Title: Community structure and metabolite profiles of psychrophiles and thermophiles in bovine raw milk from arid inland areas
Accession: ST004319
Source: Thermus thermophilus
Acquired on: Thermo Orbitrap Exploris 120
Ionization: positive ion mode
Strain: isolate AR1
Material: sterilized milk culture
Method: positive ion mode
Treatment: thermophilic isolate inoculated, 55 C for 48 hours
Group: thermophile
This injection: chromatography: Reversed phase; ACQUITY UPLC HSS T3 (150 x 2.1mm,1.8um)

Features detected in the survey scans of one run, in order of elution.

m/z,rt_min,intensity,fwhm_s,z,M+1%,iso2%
106.0864,3.71,4.2e4,3,-,-,-
244.2276,3.71,4.0e4,3,-,-,-
289.1628,3.71,1.2e5,4,-,-,-
365.2125,3.71,8.1e4,4,2,63,-
274.1875,3.71,5.8e4,2,-,-,-
561.8664,3.72,1.5e5,6,2,37,-
336.2100,3.72,4.6e4,4,2,51,-
288.8581,3.72,4.3e4,3,-,-,-
689.1110,3.72,4.5e4,2,-,-,-
292.6943,3.73,3.5e5,11,-,-,-
124.0871,3.73,3.4e5,2,-,-,-
415.2546,3.73,4.4e4,4,-,-,-
432.2811,3.73,2.2e5,4,1,28,-
238.6623,3.73,6.2e4,5,-,-,-
292.9450,3.74,1.1e5,10,-,-,-
308.8655,3.74,5.0e4,2,-,-,-
299.5334,3.74,8.1e4,3,3,67,-
390.2578,3.75,6.5e4,11,-,-,-
567.3649,3.75,3.0e5,2,1,40,-
130.1592,3.75,1.7e5,17,1,11,-
284.1862,3.76,3.3e5,2,2,34,-
303.1993,3.76,1.8e5,10,-,-,-
603.3417,3.76,1.5e5,2,1,35,43
403.9299,3.76,9.2e4,10,-,-,-
244.1912,3.76,4.1e4,4,-,-,-
699.4071,3.77,2.8e5,3,1,39,12
711.4071,3.77,9.0e4,2,1,41,-
605.3911,3.77,8.4e4,9,2,75,-
743.4333,3.77,2.2e5,3,1,39,13
356.2074,3.77,1.4e5,2,2,47,-
497.7970,3.77,6.1e4,2,2,58,-
389.9233,3.78,2.1e5,12,-,-,-
332.2004,3.78,1.3e5,3,3,51,-
204.1962,3.78,1.4e5,2,-,-,-
291.1942,3.78,7.1e4,3,2,49,-
307.2070,3.79,1.1e5,3,-,-,-
303.4501,3.79,1.2e5,9,-,-,-
154.0420,3.80,1.8e5,2,1,10,33
172.1124,3.80,8.9e4,6,-,-,-
101.5089,3.80,4.3e4,5,-,-,-
422.5933,3.80,8.0e4,5,-,-,-
307.7089,3.80,4.3e4,3,-,-,-
513.8099,3.81,3.7e5,6,2,67,-
317.1967,3.81,2.0e5,5,-,-,-
100.5100,3.81,1.9e5,5,-,-,-
437.9374,3.81,4.7e4,6,-,-,-
271.0608,3.81,4.4e4,4,-,-,-
656.4021,3.81,4.1e4,8,-,-,-
102.0340,3.82,1.9e5,30,-,-,-
437.2685,3.82,1.0e5,6,-,-,-
633.3861,3.82,4.4e4,6,-,-,-
476.3075,3.82,2.4e5,3,1,26,-
422.9276,3.82,7.4e4,4,3,42,-
459.2809,3.83,5.3e4,3,-,-,-
491.7968,3.83,1.8e5,3,2,48,-
328.4542,3.83,1.5e5,9,-,-,-
357.5512,3.83,9.6e4,4,3,94,-
317.6983,3.83,6.0e4,5,-,-,-
535.8228,3.83,5.3e4,4,2,72,-
159.9649,3.83,4.7e4,1,-,-,-
996.6024,3.84,3.0e5,3,1,57,20
111.1170,3.84,1.8e5,3,-,-,-
317.4475,3.84,1.2e5,6,2,20,-
328.7049,3.84,9.8e4,4,2,44,-
404.2644,3.84,7.5e4,10,-,-,-
267.0506,3.84,4.7e4,3,-,-,-
655.3991,3.84,1.1e5,7,2,73,-
261.4985,3.84,5.4e4,2,3,72,-
183.0920,3.85,3.9e5,2,1,13,-
437.6030,3.85,9.4e4,7,-,-,-
303.7008,3.85,6.5e4,8,-,-,-
124.0871,3.85,3.8e5,6,-,-,-
358.2223,3.85,6.4e4,2,-,-,-
743.4332,3.86,1.4e5,6,-,-,-
641.3969,3.86,9.9e4,7,-,-,-
321.4530,3.86,7.6e4,7,-,-,-
249.1126,3.86,5.9e4,3,-,-,-
376.2143,3.87,5.6e4,3,3,70,-
161.0600,3.87,5.2e4,3,-,-,-
427.2651,3.88,2.6e5,8,3,77,-
521.3166,3.88,7.5e4,4,-,-,-
237.1701,3.88,1.2e5,7,-,-,-
170.1178,3.89,3.2e5,3,1,10,-
347.5476,3.89,2.9e5,4,3,60,-
640.3938,3.89,2.5e5,9,2,71,-
100.5100,3.89,2.0e5,4,-,-,-
210.1103,3.89,1.3e5,2,-,-,-
267.1806,3.89,4.4e4,4,-,-,-
520.3336,3.89,2.2e5,3,1,18,-
520.8177,3.89,1.2e5,4,1,27,-
188.1285,3.89,1.0e5,3,-,-,-
503.3069,3.89,4.2e4,3,-,-,-
284.2072,3.89,4.0e4,4,-,-,-
321.2023,3.90,2.0e5,9,-,-,-
259.1521,3.90,1.9e5,7,-,-,-
212.1186,3.90,7.2e4,3,-,-,-
219.1020,3.90,8.2e4,3,-,-,-
744.4363,3.90,5.8e4,6,-,-,-
320.9514,3.91,3.8e5,9,-,-,-
427.9338,3.91,1.0e5,8,-,-,-
150.0269,3.91,3.9e4,37,-,-,-
117.0911,3.91,2.7e5,1,1,7,-
212.1510,3.91,1.7e5,2,-,-,-
331.7073,3.91,6.8e4,8,-,-,-
331.9581,3.91,5.9e4,6,-,-,-
166.1440,3.92,9.2e4,2,-,-,-
178.1229,3.92,4.9e4,3,-,-,-
238.1078,3.93,1.3e5,2,-,-,-
260.0898,3.93,8.0e4,2,-,-,-
350.7090,3.94,1.9e5,3,-,-,-
220.0972,3.94,5.9e4,3,-,-,-
504.2823,3.94,4.3e4,2,-,-,-
124.0871,3.94,4.0e5,4,-,-,-
564.3599,3.94,1.5e5,3,1,34,-
356.7115,3.94,1.1e5,7,-,-,-
174.1491,3.94,5.4e4,2,-,-,-
390.8899,3.94,4.8e4,3,-,-,-
230.1404,3.94,4.7e4,9,-,-,-
345.2406,3.94,4.6e4,3,3,59,-
128.1072,3.95,3.7e4,5,-,-,-
394.2333,3.95,9.6e4,3,2,48,-
258.0976,3.95,4.7e4,3,-,-,-
460.2550,3.96,2.5e5,2,1,24,-
112.0181,3.96,2.3e5,16,-,-,-
258.9797,3.96,1.3e5,18,-,-,-
749.3995,3.96,8.4e4,2,1,55,40
735.4047,3.96,7.2e4,2,1,57,-
159.9651,3.96,6.1e4,25,-,-,-
475.2791,3.96,4.6e4,3,-,-,-
333.1241,3.96,3.9e4,3,-,-,-
422.7304,3.96,3.8e4,5,-,-,-
331.2246,3.96,3.7e4,2,-,-,-
124.0871,3.96,3.9e5,3,-,-,-
712.4149,3.96,4.2e4,7,2,78,-
310.3745,3.96,4.1e4,7,-,-,-
314.1757,3.96,5.8e4,4,-,-,-
249.1127,3.98,1.5e5,3,1,15,-
244.2276,3.98,5.4e4,4,-,-,-
416.2500,3.98,4.4e4,5,-,-,-
570.8261,3.98,2.0e5,3,2,61,-
608.3866,3.98,1.2e5,3,1,30,-
356.9625,3.99,7.7e4,5,-,-,-
422.2285,3.99,6.4e4,4,-,-,-
444.2418,3.99,3.7e4,6,2,75,-
281.1964,4.00,1.1e5,5,-,-,-
428.2289,4.01,7.2e4,3,1,22,-
302.7045,4.01,6.8e4,5,-,-,-
295.1963,4.01,5.1e4,3,-,-,-
302.9553,4.02,5.0e4,5,-,-,-
291.6979,4.02,4.0e4,6,-,-,-
308.8773,4.02,2.6e5,4,3,61,-
462.8124,4.02,1.3e5,4,2,68,-
258.0977,4.02,9.8e4,3,-,-,-
303.1786,4.02,7.0e4,6,-,-,-
652.4126,4.02,6.9e4,3,1,37,-
395.5618,4.02,4.9e4,4,3,85,-
364.1896,4.02,3.9e4,2,-,-,-
379.2284,4.03,3.2e5,5,2,41,-
219.1020,4.03,3.0e5,2,1,13,-
298.0903,4.03,2.2e5,2,1,14,-
213.1027,4.04,3.0e5,2,1,13,-
757.4490,4.04,8.7e4,3,1,39,-
294.2017,4.04,1.5e5,3,3,57,-
440.7989,4.04,5.0e4,2,2,59,-
403.2702,4.04,4.1e4,6,-,-,-
212.1650,4.04,3.7e4,5,-,-,-
442.1716,4.05,4.3e4,3,-,-,-
445.9713,4.05,1.5e5,22,3,43,-
376.7571,4.05,7.5e4,3,2,44,-
276.7908,4.05,5.7e4,4,-,-,-
254.1967,4.05,3.9e4,3,-,-,-
237.1701,4.06,2.4e5,4,1,11,-
505.2653,4.06,5.3e4,2,-,-,-
348.7235,4.06,3.9e4,2,-,-,-
102.0340,4.06,2.2e5,13,-,-,-
373.2229,4.06,1.6e5,2,1,21,-
259.1521,4.06,1.3e5,5,1,13,-
211.1698,4.06,5.9e4,3,-,-,-
357.2367,4.06,5.2e4,2,-,-,-
323.4729,4.07,1.7e5,18,-,-,-
181.1015,4.08,2.9e5,2,1,16,-
199.1263,4.08,4.0e4,2,-,-,-
177.0550,4.08,1.0e5,3,-,-,-
354.7442,4.08,5.6e4,3,2,43,-
106.0652,4.08,4.1e4,2,-,-,-
307.1892,4.08,3.8e4,2,-,-,-
267.7850,4.09,1.9e5,22,-,-,-
186.1280,4.09,1.5e5,3,1,15,-
153.0774,4.09,1.2e5,16,-,-,-
485.2906,4.09,6.1e4,2,-,-,-
212.1263,4.09,4.2e4,4,-,-,-
375.7674,4.09,3.7e4,4,-,-,-
334.4795,4.09,2.3e5,22,-,-,-
109.1014,4.09,1.9e5,4,1,11,-
379.2498,4.09,7.5e4,2,2,47,-
249.1127,4.10,4.1e4,2,-,-,-
145.0651,4.10,3.9e4,2,-,-,-
155.1069,4.10,2.6e5,4,-,-,-
173.1175,4.10,1.6e5,4,-,-,-
315.8162,4.10,7.8e4,10,-,-,-
217.1914,4.10,7.6e4,4,-,-,-
251.1759,4.10,6.3e4,6,-,-,-
284.1864,4.10,4.2e4,5,-,-,-
267.9858,4.11,1.7e5,20,-,-,-
323.7237,4.11,1.5e5,18,-,-,-
345.4860,4.11,6.2e4,7,-,-,-
351.9809,4.11,1.3e5,17,-,-,-
567.3650,4.11,7.0e4,3,1,39,-
137.0600,4.11,4.1e4,3,-,-,-
352.2319,4.12,9.4e4,17,2,24,-
416.2290,4.12,7.2e4,2,-,-,-
331.2126,4.12,5.3e4,5,-,-,-
603.3419,4.12,5.0e4,3,-,-,-
256.2094,4.12,4.9e4,2,-,-,-
460.3122,4.12,4.7e4,6,-,-,-
645.9385,4.12,4.4e4,15,2,100,-
195.0880,4.12,3.0e5,21,-,-,-
217.0700,4.12,9.2e4,16,-,-,-
430.9615,4.12,8.0e4,18,-,-,-
401.2626,4.12,7.2e4,2,2,43,-
540.3641,4.12,5.8e4,11,-,-,-
316.0170,4.12,4.2e4,9,-,-,-
331.4634,4.12,4.1e4,4,-,-,-
185.1150,4.13,7.3e4,14,-,-,-
323.9746,4.13,6.5e4,15,-,-,-
101.5089,4.13,4.4e4,3,-,-,-
211.1234,4.14,4.1e4,2,-,-,-
345.7369,4.14,4.0e4,8,-,-,-
452.2264,4.14,2.0e5,2,1,22,-
445.6369,4.14,1.8e5,22,-,-,-
857.4657,4.14,1.5e5,3,1,51,-
641.4383,4.14,1.2e5,5,1,37,-
560.2714,4.14,5.6e4,3,-,-,-
330.2282,4.14,4.4e4,3,-,-,-
469.3065,4.14,3.7e4,4,-,-,-
281.7861,4.15,9.2e4,10,-,-,-
423.2765,4.15,8.2e4,2,-,-,-
469.3290,4.15,4.3e4,3,-,-,-
268.1862,4.15,8.3e4,9,-,-,-
182.1907,4.16,3.9e5,5,-,-,-
102.0340,4.16,2.2e5,1,-,-,-
334.9811,4.16,1.0e5,20,-,-,-
259.1804,4.16,9.1e4,21,-,-,-
810.0419,4.16,5.2e4,4,-,-,-
468.9722,4.16,4.5e4,9,-,-,-
650.3972,4.16,4.4e4,3,2,73,-
196.0914,4.16,3.7e4,12,-,-,-
298.2231,4.16,7.4e4,3,-,-,-
363.4891,4.16,7.3e4,11,-,-,-
540.0299,4.16,6.5e4,11,-,-,-
276.5902,4.16,4.9e4,12,-,-,-
303.1785,4.16,4.5e4,4,-,-,-
451.2501,4.16,4.3e4,4,-,-,-
405.5250,4.16,3.8e4,12,-,-,-
668.9546,4.17,7.8e4,18,-,-,-
259.3812,4.17,5.1e4,2,-,-,-
322.2259,4.17,4.4e4,5,-,-,-
672.4098,4.17,3.8e4,4,2,70,-
334.7304,4.17,2.0e5,20,-,-,-
324.4209,4.17,9.1e4,16,-,-,-
281.1965,4.17,6.0e4,4,-,-,-
346.8879,4.18,2.4e5,3,3,72,-
724.9671,4.18,9.4e4,14,-,-,-
445.2892,4.18,8.1e4,3,2,43,-
694.4229,4.18,4.0e4,4,2,72,-
667.9514,4.18,2.1e5,20,-,-,-
290.7921,4.18,1.2e5,19,-,-,-
483.6477,4.18,7.9e4,14,3,81,-
519.8282,4.18,7.7e4,3,2,83,-
431.2957,4.18,6.0e4,14,-,-,-
183.1939,4.18,5.0e4,5,-,-,-
324.8221,4.19,4.8e4,7,-,-,-
102.0340,4.19,2.5e5,8,-,-,-
315.6156,4.20,7.2e4,12,-,-,-
668.4530,4.20,1.6e5,19,-,-,-
467.3020,4.20,9.5e4,2,2,41,-
241.2041,4.20,9.0e4,2,2,31,-
903.4967,4.20,7.6e4,2,1,40,-
173.0786,4.20,7.6e4,28,-,-,-
299.2097,4.21,1.8e5,2,2,30,-
362.9876,4.21,1.5e5,15,-,-,-
363.2384,4.21,1.4e5,10,-,-,-
290.5914,4.21,1.4e5,16,-,-,-
725.4689,4.21,9.1e4,12,2,45,-
281.9868,4.21,6.5e4,10,-,-,-
352.4828,4.21,4.7e4,10,-,-,-
540.6986,4.21,3.9e4,6,-,-,-
188.1285,4.21,3.7e4,2,-,-,-
489.3153,4.21,8.1e4,3,2,56,-
313.5985,4.21,3.9e4,9,-,-,-
448.2705,4.22,4.4e4,2,1,42,-
290.9928,4.22,5.9e4,11,-,-,-
527.3015,4.23,2.1e5,2,1,36,10
474.2706,4.23,8.2e4,2,1,26,-
469.3274,4.23,9.5e4,2,1,26,-
125.0963,4.23,4.9e4,4,-,-,-
391.7463,4.23,4.3e4,2,-,-,-
391.4955,4.23,4.2e4,12,-,-,-
300.2784,4.24,3.5e5,2,2,36,-
273.1679,4.24,2.4e5,5,1,17,-
200.5214,4.24,1.7e5,3,3,41,-
251.1859,4.24,1.5e5,5,1,13,-
511.3284,4.24,7.8e4,2,2,50,-
469.2943,4.24,5.8e4,2,1,35,-
271.1523,4.24,4.1e4,11,-,-,-
324.6215,4.24,8.3e4,16,-,-,-
244.2157,4.24,7.3e4,3,-,-,-
371.2307,4.24,4.3e4,3,-,-,-
225.1490,4.24,4.3e4,3,-,-,-
207.1384,4.25,4.5e4,3,-,-,-
533.3419,4.25,8.1e4,2,2,57,-
262.2382,4.25,5.6e4,2,-,-,-
313.1779,4.27,6.7e4,3,-,-,-
555.3545,4.27,5.6e4,2,2,85,-
280.1916,4.27,4.4e4,3,-,-,-
485.3598,4.27,4.1e4,2,-,-,-
167.0706,4.29,8.5e4,2,-,-,-
577.3683,4.29,5.7e4,2,2,54,-
226.2171,4.29,4.3e4,2,-,-,-
229.1415,4.30,4.6e4,6,-,-,-
474.2708,4.30,9.9e4,2,1,25,-
262.1807,4.31,9.4e4,3,-,-,-
599.3815,4.31,5.0e4,2,2,59,-
174.1856,4.31,1.6e5,2,1,12,-
534.3410,4.31,3.7e4,2,-,-,-
296.2228,4.32,5.6e4,2,-,-,-
621.3944,4.32,4.2e4,2,-,-,-
109.1014,4.32,3.0e5,3,1,9,-
179.0931,4.33,4.1e4,6,-,-,-
113.0711,4.33,4.0e4,8,-,-,-
140.0821,4.33,3.9e4,3,-,-,-
358.2596,4.33,1.8e5,2,1,24,-
319.2274,4.33,9.9e4,2,1,24,-
249.1702,4.34,5.1e4,3,-,-,-
279.2324,4.34,4.5e4,72,-,-,-
643.4078,4.34,3.8e4,2,2,70,-
255.0636,4.34,6.9e4,2,-,-,-
262.2382,4.35,3.6e5,2,1,15,-
173.0814,4.35,2.8e5,2,1,10,-
334.0354,4.35,1.0e5,2,-,-,-
317.0325,4.35,9.7e4,2,-,-,-
234.1342,4.35,9.5e4,2,-,-,-
313.0926,4.35,8.1e4,3,-,-,-
362.0304,4.35,5.3e4,2,-,-,-
256.0600,4.35,4.5e4,3,-,-,-
225.1391,4.36,2.3e5,2,1,17,-
155.0706,4.36,5.0e4,2,-,-,-
234.2069,4.36,7.1e4,2,-,-,-
168.0294,4.36,6.7e4,2,-,-,-
182.0451,4.37,2.8e5,2,1,8,-
478.9756,4.37,5.8e4,2,-,-,-
302.0207,4.38,5.3e4,3,-,-,-
378.2389,4.38,3.3e5,2,2,42,-
493.6513,4.38,5.9e4,2,3,57,-
216.1962,4.38,5.4e4,2,-,-,-
212.1438,4.38,5.3e4,8,-,-,-
755.4698,4.39,7.4e4,2,1,48,-
306.2645,4.39,7.1e4,2,-,-,-
284.0588,4.39,4.8e4,4,-,-,-
251.1859,4.39,1.3e5,4,1,17,-
302.2120,4.40,1.3e5,2,1,23,-
523.0020,4.40,3.8e4,3,3,69,-
437.2914,4.41,3.7e4,3,2,57,-
552.3533,4.42,4.0e4,2,3,97,-
358.2597,4.42,4.0e5,2,1,21,-
574.2870,4.42,3.9e5,2,1,29,8
811.7425,4.42,4.5e4,4,-,-,-
313.3979,4.43,5.1e4,6,-,-,-
596.2690,4.43,4.5e4,2,1,35,-
459.3050,4.43,4.1e4,2,1,49,-
567.0286,4.43,3.7e4,2,3,84,-
184.2063,4.43,4.8e4,2,-,-,-
270.5186,4.43,3.7e4,8,-,-,-
901.8228,4.44,5.7e4,6,-,-,-
227.0320,4.44,5.0e4,2,-,-,-
200.2013,4.44,4.3e4,3,-,-,-
205.0500,4.44,3.9e4,3,-,-,-
163.1332,4.44,8.0e4,6,-,-,-
179.1183,4.44,4.8e4,2,-,-,-
219.1384,4.45,1.6e5,5,1,18,-
185.1151,4.45,1.6e5,4,1,10,-
232.1126,4.45,4.7e4,6,-,-,-
146.0603,4.45,5.3e4,3,-,-,-
313.0925,4.45,4.1e4,2,-,-,-
548.3564,4.46,1.2e5,3,1,29,-
901.9351,4.46,4.9e4,13,-,-,-
259.1236,4.46,7.0e4,2,-,-,-
283.1158,4.47,1.9e5,2,1,14,-
198.1493,4.47,9.5e4,3,-,-,-
527.1899,4.47,4.0e4,2,-,-,-
522.2343,4.47,3.9e4,2,-,-,-
261.1336,4.48,8.4e4,2,-,-,-
344.1323,4.48,6.4e4,2,-,-,-
314.2334,4.49,5.0e4,3,-,-,-
267.0869,4.50,7.7e4,2,-,-,-
811.8423,4.50,3.8e4,3,-,-,-
222.1282,4.50,8.9e4,5,-,-,-
177.1277,4.51,4.6e4,3,-,-,-
513.1741,4.52,2.5e5,2,1,28,7
545.1110,4.52,1.2e5,3,1,30,14
